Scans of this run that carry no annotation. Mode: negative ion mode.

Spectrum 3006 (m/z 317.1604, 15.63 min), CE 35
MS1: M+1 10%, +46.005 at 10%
m_z: [87.008,91.078,113.060,220.920,230.163,269.833]
height: [100,90,75,57,68,61]

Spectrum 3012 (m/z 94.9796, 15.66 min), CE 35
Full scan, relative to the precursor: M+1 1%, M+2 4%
m_z: [76.969,94.980]
height: [100,33]

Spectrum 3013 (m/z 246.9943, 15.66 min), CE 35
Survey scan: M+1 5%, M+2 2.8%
m_z: [60.992]
height: [100]

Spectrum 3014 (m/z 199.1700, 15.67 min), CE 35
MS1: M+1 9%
m_z: [56.023,58.993,68.995,78.011,91.075,128.996,146.990,154.959,171.990,199.170]
height: [4,6,13,4,5,39,6,13,5,100]

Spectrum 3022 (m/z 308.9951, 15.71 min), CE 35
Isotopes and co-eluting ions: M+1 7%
m_z: [60.992,63.706,69.876,76.459,95.731,115.187,155.531,167.390,279.666]
height: [100,1,2,2,2,2,2,2,2]

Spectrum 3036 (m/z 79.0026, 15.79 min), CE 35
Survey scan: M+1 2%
m_z: [58.213,60.090,60.992,62.392]
height: [2,2,100,2]

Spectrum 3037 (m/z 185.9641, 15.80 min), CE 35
m_z: [60.992,76.001,91.079,105.080]
height: [100,30,35,31]

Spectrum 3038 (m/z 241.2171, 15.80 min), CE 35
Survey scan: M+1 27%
m_z: [91.078,105.121,111.650,241.218]
height: [30,16,16,100]

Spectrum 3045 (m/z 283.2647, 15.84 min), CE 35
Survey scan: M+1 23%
m_z: [58.074,65.979,73.048,91.078,106.089,135.869,268.030,271.186,274.933,283.265]
height: [8,7,8,17,8,9,8,9,10,100]

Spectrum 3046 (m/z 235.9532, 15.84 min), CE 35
m_z: [61.987,91.078,111.905,112.021,138.981,179.979,184.215,220.147,221.152]
height: [100,23,17,14,14,18,17,17,18]

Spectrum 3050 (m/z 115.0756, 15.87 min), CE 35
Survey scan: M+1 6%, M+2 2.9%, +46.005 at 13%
m_z: [59.013,71.049,97.029,115.076]
height: [5,42,10,100]

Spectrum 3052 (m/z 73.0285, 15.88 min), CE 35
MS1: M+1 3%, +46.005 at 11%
m_z: [51.632,56.057,73.028]
height: [2,2,100]

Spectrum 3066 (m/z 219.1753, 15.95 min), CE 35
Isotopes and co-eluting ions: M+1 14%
m_z: [57.034,60.065,74.911,87.007,111.131,132.884,157.086,219.175]
height: [6,5,4,4,5,5,5,100]

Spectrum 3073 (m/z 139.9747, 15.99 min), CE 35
m_z: [60.992,63.989,74.993,122.906]
height: [100,23,44,26]

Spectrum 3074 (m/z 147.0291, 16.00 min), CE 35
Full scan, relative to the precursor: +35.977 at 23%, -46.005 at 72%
m_z: [85.028,87.008,91.078,129.019,147.029]
height: [66,100,22,31,97]

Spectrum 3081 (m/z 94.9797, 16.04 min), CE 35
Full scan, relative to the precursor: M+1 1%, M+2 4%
m_z: [76.969,94.980]
height: [100,35]

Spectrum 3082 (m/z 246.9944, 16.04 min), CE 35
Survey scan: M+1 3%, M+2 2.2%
m_z: [60.992,91.079]
height: [100,2]

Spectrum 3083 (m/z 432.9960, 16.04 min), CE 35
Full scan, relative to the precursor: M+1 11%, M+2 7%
m_z: [60.061,60.992,91.079,112.117,287.141,297.244,326.031,330.764,399.198,406.994]
height: [2,100,5,2,3,2,2,2,2,2]

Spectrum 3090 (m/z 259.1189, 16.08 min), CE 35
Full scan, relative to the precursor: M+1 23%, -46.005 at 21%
m_z: [86.984,87.008,191.092,195.110,231.733,259.118]
height: [70,100,67,87,79,92]

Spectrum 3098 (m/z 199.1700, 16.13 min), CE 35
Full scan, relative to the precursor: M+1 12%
m_z: [58.993,68.995,74.883,91.079,128.996,140.143,154.959,156.188,162.918,199.170]
height: [11,16,4,5,43,5,9,5,5,100]

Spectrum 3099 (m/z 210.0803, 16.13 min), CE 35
m_z: [79.956,91.079,166.054,192.903]
height: [6,7,100,8]

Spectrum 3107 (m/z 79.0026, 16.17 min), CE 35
m_z: [51.313,57.167,60.992]
height: [2,2,100]

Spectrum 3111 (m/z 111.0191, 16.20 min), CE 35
m_z: [52.075,64.955,91.074,91.079,111.019]
height: [4,5,5,8,100]

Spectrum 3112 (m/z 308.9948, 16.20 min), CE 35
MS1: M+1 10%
m_z: [60.992,64.196,87.456,91.079,115.619,164.234,207.501,274.202]
height: [100,2,2,4,2,2,2,2]

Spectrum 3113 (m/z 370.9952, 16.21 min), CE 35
m_z: [50.575,50.841,51.238,60.992,72.418,91.077,94.833,103.915,308.551]
height: [2,2,2,100,2,5,2,2,2]

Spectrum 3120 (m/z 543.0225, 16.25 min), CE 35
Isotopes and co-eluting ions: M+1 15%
m_z: [60.992,69.977,79.003,91.078,126.849,306.800,310.058,462.418]
height: [100,3,6,12,3,4,4,4]

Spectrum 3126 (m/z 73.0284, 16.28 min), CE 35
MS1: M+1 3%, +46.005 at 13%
m_z: [59.334,73.028]
height: [2,100]

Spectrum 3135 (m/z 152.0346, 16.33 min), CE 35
m_z: [114.022,122.036,152.035]
height: [16,45,100]

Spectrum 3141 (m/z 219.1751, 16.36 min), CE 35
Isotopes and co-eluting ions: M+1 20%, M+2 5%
m_z: [58.047,87.007,201.112,219.175]
height: [3,4,3,100]

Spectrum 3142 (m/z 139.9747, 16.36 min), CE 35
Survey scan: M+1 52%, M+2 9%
m_z: [56.995,60.992,74.993,82.893,91.075,122.906,122.966]
height: [77,100,58,18,30,35,23]

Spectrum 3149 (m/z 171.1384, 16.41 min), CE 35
m_z: [59.013,66.922,91.075,91.080,95.924,96.959,127.076,153.091,171.139]
height: [5,5,6,10,5,6,9,6,100]

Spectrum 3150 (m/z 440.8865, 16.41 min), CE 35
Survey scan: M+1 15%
m_z: [60.089,149.022,176.985,238.121,300.924,353.997]
height: [75,81,89,80,100,98]

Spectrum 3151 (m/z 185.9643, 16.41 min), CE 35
m_z: [60.992,61.995,121.916,140.987,180.168]
height: [100,60,34,32,31]

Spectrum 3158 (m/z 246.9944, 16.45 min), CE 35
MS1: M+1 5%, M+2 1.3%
m_z: [60.992,91.075,91.080,117.042,188.939]
height: [100,2,1,1,2]

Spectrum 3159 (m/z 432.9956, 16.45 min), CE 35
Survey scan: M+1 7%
m_z: [60.919,60.992,91.079,154.927,388.343]
height: [2,100,6,2,3]

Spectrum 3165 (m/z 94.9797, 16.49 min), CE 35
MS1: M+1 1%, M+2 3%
m_z: [76.969,94.980]
height: [100,33]

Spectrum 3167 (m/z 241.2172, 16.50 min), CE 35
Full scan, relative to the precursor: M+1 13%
m_z: [61.805,64.994,69.273,84.561,90.769,91.079,168.317,183.494,212.399,241.217]
height: [11,12,11,11,12,13,12,14,15,100]

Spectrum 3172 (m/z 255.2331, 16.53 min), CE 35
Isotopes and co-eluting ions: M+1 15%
m_z: [94.599,106.194,111.440,114.500,163.187,165.745,172.290,193.719,213.851,255.233]
height: [1,1,1,1,1,1,1,1,1,100]

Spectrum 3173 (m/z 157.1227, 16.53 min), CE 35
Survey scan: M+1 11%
m_z: [60.992,63.014,90.970,91.075,94.979,102.860,113.060,157.123]
height: [2,2,18,2,2,2,4,100]

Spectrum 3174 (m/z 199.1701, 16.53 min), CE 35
m_z: [58.993,66.015,68.995,104.016,116.886,128.996,154.959,155.108,163.965,199.170]
height: [13,6,17,5,5,41,10,5,6,100]

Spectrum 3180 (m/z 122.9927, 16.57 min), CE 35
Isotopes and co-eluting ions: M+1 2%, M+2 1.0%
m_z: [56.995,59.984,60.314,60.992,67.493,82.742,84.151,87.740,90.762,92.566]
height: [5,2,2,100,2,2,1,1,1,1]

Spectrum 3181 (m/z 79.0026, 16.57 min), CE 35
m_z: [56.639,58.050,60.992]
height: [2,2,100]

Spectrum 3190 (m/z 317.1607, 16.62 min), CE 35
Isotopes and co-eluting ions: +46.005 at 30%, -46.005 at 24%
m_z: [78.082,87.008,91.079,92.070,164.036,234.823]
height: [57,100,92,56,65,69]

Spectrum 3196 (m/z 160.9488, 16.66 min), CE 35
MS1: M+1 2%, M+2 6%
m_z: [57.034,60.992,72.969,86.921,89.098,99.044,116.959,120.971,143.035,160.949]
height: [4,100,47,3,3,6,17,15,5,4]

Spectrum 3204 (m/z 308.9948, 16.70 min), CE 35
m_z: [60.992,66.053,84.865,91.079,97.074]
height: [100,2,2,4,3]

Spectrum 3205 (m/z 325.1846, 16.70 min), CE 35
m_z: [62.104,70.392,78.447,91.078,123.281,137.400,170.223,182.614,325.185]
height: [24,25,23,44,25,24,27,25,100]

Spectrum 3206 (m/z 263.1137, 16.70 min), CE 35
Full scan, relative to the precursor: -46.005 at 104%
m_z: [57.924,87.008,91.080,151.105,169.829]
height: [36,100,50,44,43]

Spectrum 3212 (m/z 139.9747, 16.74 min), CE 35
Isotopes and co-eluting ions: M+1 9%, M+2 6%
m_z: [56.995,60.992,74.993,95.985,113.070,122.967]
height: [81,100,50,48,22,29]

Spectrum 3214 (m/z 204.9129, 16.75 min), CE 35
m_z: [56.995,59.984,87.008,91.075,91.080,99.042,114.964,120.972,143.070,204.913]
height: [91,16,49,15,14,20,16,19,100,82]

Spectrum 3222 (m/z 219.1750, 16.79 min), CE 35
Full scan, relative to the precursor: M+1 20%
m_z: [58.901,74.933,201.113,219.175]
height: [3,4,7,100]

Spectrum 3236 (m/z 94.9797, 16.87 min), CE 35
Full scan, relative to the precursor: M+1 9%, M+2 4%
m_z: [76.969,94.980]
height: [100,34]

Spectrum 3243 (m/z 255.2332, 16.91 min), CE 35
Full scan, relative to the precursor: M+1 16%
m_z: [81.925,88.025,255.233]
height: [1,1,100]

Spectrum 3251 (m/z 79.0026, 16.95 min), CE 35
m_z: [60.992,62.604,73.459]
height: [100,2,2]

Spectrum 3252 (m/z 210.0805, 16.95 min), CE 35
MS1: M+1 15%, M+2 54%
m_z: [53.611,61.836,79.956,109.605,109.762,118.693,120.355,133.515,142.829,166.054]
height: [6,6,8,6,6,9,7,8,8,100]

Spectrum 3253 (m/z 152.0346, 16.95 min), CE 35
m_z: [60.983,103.986,122.036,149.929,152.034]
height: [10,12,37,13,100]

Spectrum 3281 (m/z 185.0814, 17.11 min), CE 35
m_z: [60.992,79.908,87.008,91.077,97.065,114.957,122.967,166.957,166.984]
height: [100,1,2,1,2,33,2,3,1]

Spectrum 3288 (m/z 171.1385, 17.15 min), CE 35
m_z: [91.076,127.075,127.112,153.092,171.139]
height: [4,12,6,5,100]

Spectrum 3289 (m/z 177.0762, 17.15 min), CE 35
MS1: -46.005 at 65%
m_z: [73.028,76.997,94.963,142.096,159.066,177.076]
height: [100,29,27,29,38,53]

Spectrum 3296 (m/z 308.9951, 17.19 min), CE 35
m_z: [60.992,91.079,174.150,196.993,243.081,246.001,257.938]
height: [100,3,2,2,2,2,2]

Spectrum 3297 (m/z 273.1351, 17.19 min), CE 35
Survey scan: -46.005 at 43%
m_z: [50.935,62.001,87.008,91.078,154.041]
height: [52,56,78,100,64]

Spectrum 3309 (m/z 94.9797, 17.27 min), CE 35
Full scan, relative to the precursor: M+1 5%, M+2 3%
m_z: [76.969,94.980]
height: [100,35]

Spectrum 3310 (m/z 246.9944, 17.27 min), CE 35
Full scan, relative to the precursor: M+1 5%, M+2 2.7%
m_z: [60.992]
height: [100]

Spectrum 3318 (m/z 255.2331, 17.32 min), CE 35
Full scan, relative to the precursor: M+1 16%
m_z: [58.003,62.978,255.233]
height: [1,1,100]

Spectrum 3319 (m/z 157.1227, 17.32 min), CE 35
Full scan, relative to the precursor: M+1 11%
m_z: [60.992,74.993,90.970,113.060,117.039,157.123]
height: [1,6,7,5,2,100]

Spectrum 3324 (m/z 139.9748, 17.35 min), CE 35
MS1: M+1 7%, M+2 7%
m_z: [53.201,54.540,59.708,60.992,68.260,69.660,74.993,79.439,122.906]
height: [27,25,28,100,37,36,90,36,52]

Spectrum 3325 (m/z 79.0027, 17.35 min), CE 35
m_z: [52.556,60.992]
height: [2,100]

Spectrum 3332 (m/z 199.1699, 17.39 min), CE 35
m_z: [58.993,68.995,91.078,128.996,142.041,154.959,193.008,199.170]
height: [9,10,6,43,5,17,5,100]

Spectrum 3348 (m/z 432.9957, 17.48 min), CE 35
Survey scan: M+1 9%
m_z: [60.992,84.963,176.994,183.139]
height: [100,2,2,2]

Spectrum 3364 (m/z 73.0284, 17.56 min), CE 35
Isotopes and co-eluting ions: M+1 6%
m_z: [58.810,69.321,73.028]
height: [2,2,100]

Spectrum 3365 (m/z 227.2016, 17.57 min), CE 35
m_z: [61.891,63.040,227.201]
height: [6,6,100]

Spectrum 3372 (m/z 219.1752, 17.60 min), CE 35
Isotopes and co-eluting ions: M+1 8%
m_z: [91.077,97.065,154.898,165.842,201.114,219.175]
height: [9,4,4,4,5,100]

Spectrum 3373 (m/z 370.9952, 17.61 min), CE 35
m_z: [60.992,91.076,91.080,336.663]
height: [100,5,2,2]

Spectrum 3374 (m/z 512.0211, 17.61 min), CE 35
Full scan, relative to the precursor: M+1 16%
m_z: [60.992,91.077,387.374,489.963]
height: [100,7,3,3]

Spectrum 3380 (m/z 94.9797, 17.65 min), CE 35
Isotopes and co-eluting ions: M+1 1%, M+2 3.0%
m_z: [76.969,94.980]
height: [100,34]

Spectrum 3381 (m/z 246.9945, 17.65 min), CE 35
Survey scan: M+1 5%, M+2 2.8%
m_z: [60.992]
height: [100]

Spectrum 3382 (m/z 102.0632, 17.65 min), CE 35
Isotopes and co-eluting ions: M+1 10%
m_z: [57.033,59.013,60.992,102.063]
height: [8,3,46,100]

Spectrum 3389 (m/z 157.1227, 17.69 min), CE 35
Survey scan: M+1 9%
m_z: [52.033,54.038,74.993,83.049,90.971,91.078,113.060,157.123]
height: [1,1,2,1,8,2,6,100]

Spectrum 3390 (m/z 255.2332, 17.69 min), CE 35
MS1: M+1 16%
m_z: [53.019,79.961,91.077,104.893,135.163,151.172,255.233]
height: [1,1,1,1,1,1,100]

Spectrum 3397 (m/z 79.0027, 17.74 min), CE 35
m_z: [60.992,66.433]
height: [100,2]

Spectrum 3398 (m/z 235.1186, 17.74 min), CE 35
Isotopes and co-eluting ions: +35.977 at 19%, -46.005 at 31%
m_z: [61.987,73.028,91.077,217.109,220.147]
height: [54,37,30,53,100]

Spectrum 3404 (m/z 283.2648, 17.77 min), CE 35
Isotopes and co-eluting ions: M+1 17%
m_z: [91.078,120.582,124.820,283.265]
height: [7,8,9,100]

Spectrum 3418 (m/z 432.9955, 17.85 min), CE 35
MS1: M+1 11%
m_z: [51.330,60.992,63.753,83.402,84.582,133.427,259.488,263.393,282.052,348.807]
height: [2,100,2,3,3,2,2,2,2,2]

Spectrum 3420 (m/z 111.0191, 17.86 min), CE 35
m_z: [71.712,77.089,79.427,90.005,111.019]
height: [6,6,6,7,100]

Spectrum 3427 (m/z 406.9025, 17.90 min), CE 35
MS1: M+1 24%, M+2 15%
m_z: [55.657,60.307,96.099,117.829,120.506,124.235,274.893,289.373,292.903]
height: [21,27,25,27,27,24,100,31,41]

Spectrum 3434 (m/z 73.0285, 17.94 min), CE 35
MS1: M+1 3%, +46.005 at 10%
m_z: [51.596,56.067,56.586,63.490,73.028]
height: [2,2,2,1,100]

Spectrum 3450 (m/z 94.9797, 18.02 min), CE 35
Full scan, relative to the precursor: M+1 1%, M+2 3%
m_z: [58.971,76.969,94.980]
height: [1,100,34]

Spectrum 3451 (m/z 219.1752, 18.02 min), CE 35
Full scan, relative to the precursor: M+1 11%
m_z: [87.008,91.079,94.992,108.954,201.114,219.175]
height: [6,7,5,5,9,100]

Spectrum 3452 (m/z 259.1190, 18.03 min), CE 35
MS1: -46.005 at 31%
m_z: [87.007,91.078,117.885,126.896,259.117]
height: [63,84,59,56,100]

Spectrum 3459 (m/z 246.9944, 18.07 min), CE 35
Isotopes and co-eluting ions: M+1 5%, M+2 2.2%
m_z: [60.992,91.076]
height: [100,1]

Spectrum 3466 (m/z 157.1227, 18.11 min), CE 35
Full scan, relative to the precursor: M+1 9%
m_z: [59.989,90.970,91.079,94.980,113.060,139.076,157.123]
height: [1,11,3,3,7,3,100]

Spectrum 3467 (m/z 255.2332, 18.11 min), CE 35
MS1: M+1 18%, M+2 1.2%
m_z: [84.864,165.145,255.233]
height: [1,1,100]

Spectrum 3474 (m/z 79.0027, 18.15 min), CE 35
m_z: [58.507,58.993,60.992]
height: [2,3,100]

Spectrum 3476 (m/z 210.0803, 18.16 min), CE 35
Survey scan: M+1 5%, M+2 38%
m_z: [79.956,91.078,166.054,207.980]
height: [7,8,100,6]

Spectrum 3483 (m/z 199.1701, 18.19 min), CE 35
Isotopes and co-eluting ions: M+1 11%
m_z: [51.988,58.993,63.930,68.995,75.967,91.076,128.996,141.908,154.959,199.170]
height: [4,7,5,15,5,9,49,5,22,100]

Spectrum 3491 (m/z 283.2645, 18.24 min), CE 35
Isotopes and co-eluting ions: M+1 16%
m_z: [51.901,91.078,201.864,219.252,220.058,230.767,242.075,266.100,283.265]
height: [6,23,8,8,9,10,8,10,100]

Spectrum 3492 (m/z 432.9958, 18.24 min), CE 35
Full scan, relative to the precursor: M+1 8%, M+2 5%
m_z: [60.992,91.076,91.081,124.961,282.968,314.736]
height: [100,5,4,3,2,3]

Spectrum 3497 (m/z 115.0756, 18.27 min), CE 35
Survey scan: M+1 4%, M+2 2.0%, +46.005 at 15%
m_z: [59.013,71.049,97.028,115.076]
height: [4,44,11,100]

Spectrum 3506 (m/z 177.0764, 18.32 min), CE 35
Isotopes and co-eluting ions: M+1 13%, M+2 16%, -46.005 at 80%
m_z: [56.037,73.028,159.066,177.077]
height: [19,100,52,38]

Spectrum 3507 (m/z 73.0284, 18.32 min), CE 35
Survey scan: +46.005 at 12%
m_z: [57.568,59.885,60.100,73.028]
height: [2,1,1,100]

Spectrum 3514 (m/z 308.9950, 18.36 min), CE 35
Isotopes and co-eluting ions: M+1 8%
m_z: [60.992,84.992,118.026,231.456]
height: [100,2,2,2]

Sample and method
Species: Mus musculus
Instrument: Thermo Q Exactive Orbitrap
Preparation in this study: Cells rinsed in ice-cold ammonium acetate, extracted with 80% methanol, dried, resuspended in water/acetonitrile; ZIC-pHILIC HILIC column, Q-Exactive, polarity switching, MS1 resolution 70,000.
Sample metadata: material: primary NK cells from spleen; treatment: IL-2 and IL-15 stimulation
Study: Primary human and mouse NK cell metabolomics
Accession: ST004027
